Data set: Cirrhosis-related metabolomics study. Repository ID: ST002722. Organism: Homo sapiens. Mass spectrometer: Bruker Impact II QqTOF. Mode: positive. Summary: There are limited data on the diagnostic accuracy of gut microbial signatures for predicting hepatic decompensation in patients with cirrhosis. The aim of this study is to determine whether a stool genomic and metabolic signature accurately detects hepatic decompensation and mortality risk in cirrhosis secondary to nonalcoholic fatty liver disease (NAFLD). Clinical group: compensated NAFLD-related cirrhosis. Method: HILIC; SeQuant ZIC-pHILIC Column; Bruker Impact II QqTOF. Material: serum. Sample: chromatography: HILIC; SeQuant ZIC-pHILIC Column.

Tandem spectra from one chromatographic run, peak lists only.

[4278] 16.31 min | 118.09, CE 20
118.09 100

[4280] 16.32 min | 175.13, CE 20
70.07 100

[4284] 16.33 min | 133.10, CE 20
70.07 100
85.09 18
116.08 17

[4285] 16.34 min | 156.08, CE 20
98.98 24
110.08 100

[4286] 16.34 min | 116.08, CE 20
70.07 100

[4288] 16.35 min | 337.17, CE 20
70.07 19
191.08 24
337.18 100

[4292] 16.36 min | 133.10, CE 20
70.07 100
71.07 7
85.09 12
116.08 20

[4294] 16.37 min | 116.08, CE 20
70.07 100

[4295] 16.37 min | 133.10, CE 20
70.07 100
116.08 18

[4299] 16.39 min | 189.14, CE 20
189.14 100

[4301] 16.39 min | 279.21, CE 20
70.07 16
98.98 13
115.09 15
116.08 43
130.09 10
133.10 100
147.12 28

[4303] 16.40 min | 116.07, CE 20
70.07 100
116.07 16

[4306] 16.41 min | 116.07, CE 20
70.07 100

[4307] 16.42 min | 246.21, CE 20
246.21 100

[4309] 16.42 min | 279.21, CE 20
70.07 19
84.08 9
98.98 14
115.09 14
116.08 46
130.09 12
133.10 100
134.11 8
147.12 30

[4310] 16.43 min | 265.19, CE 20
116.08 54
118.09 42
133.10 100

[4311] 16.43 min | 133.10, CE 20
70.07 100
71.07 6
115.09 2
116.08 12
117.08 3

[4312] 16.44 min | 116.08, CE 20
70.07 100
116.08 12

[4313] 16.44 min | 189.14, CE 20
84.09 100
144.12 55

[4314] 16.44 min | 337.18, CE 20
70.07 18
337.18 100

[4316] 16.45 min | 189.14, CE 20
84.08 95
144.12 100
189.14 54

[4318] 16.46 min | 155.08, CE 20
110.08 100

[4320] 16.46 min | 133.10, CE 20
70.07 100
71.07 5
116.08 16

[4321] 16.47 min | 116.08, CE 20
70.07 100
71.07 7
116.08 10

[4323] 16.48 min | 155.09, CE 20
110.08 100

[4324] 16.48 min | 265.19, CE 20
70.07 20
115.09 8
116.08 60
133.10 100
134.10 6

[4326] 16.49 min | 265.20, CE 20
70.07 19
115.09 18
116.08 65
133.10 100
134.11 7

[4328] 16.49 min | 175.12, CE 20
70.07 100
118.09 26
175.13 26

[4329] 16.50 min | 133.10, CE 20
70.07 100
71.07 5
115.09 2
116.08 15

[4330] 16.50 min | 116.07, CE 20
70.07 100
71.07 9
116.08 12

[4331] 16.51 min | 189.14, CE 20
84.08 100
130.09 35
144.12 71
189.14 73

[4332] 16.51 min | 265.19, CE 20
70.07 16
115.09 12
116.08 60
133.10 100
134.10 8

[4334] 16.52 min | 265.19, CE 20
70.07 20
115.09 17
116.08 52
117.08 5
133.10 100
134.11 5
246.21 3

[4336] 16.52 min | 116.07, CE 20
70.07 100
71.07 7
116.08 9

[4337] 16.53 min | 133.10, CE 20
70.07 100
71.07 4
116.08 19

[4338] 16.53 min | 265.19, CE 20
70.07 19
115.09 12
116.08 53
117.08 4
133.10 100
134.11 5

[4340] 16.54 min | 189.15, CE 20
84.08 100
130.09 25
144.12 62
189.14 50

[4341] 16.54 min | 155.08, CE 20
98.98 46
110.08 100

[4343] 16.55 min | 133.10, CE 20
70.07 100
71.07 4
116.08 19

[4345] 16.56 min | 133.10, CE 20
70.07 100
71.07 4
116.08 18

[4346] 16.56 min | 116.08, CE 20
70.07 100
71.07 4
116.08 7

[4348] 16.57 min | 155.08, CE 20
110.08 100

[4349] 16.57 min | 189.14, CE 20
84.08 100
130.09 29
144.12 98
189.14 66

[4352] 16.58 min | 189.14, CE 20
84.08 100
86.10 15
130.09 14
144.12 60
172.11 16
189.14 49

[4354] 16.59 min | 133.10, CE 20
70.07 100
71.07 5
116.08 19

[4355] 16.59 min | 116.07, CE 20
70.07 100
71.07 6
116.08 11

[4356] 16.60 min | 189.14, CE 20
84.08 100
130.09 23
144.12 70
172.12 16
189.14 54

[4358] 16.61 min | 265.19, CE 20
70.07 19
115.09 11
116.08 52
117.08 4
133.10 100
134.11 4

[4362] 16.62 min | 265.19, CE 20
70.07 21
115.09 14
116.08 52
117.08 3
133.10 100
134.11 6

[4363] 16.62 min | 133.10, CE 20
70.07 100
71.07 4
116.08 16

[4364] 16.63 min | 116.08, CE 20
70.07 100
71.07 5
116.08 9

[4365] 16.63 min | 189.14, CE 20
84.08 100
130.09 38
144.12 86
189.14 82

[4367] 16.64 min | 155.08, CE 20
110.08 100

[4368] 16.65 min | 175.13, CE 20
70.07 100
116.07 43
175.12 51

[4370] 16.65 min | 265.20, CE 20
70.07 21
115.09 20
116.08 53
133.10 100
134.10 6

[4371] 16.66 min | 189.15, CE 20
67.06 16
84.08 100
86.10 17
130.09 32
144.12 68
189.14 56

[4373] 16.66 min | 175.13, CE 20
70.07 100
116.08 32
118.09 18
175.12 27

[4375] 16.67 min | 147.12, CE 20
84.08 100
130.09 16

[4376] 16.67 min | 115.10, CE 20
70.07 100
71.07 4

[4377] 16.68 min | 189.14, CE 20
84.08 100
86.10 18
130.09 31
144.12 67
189.14 57
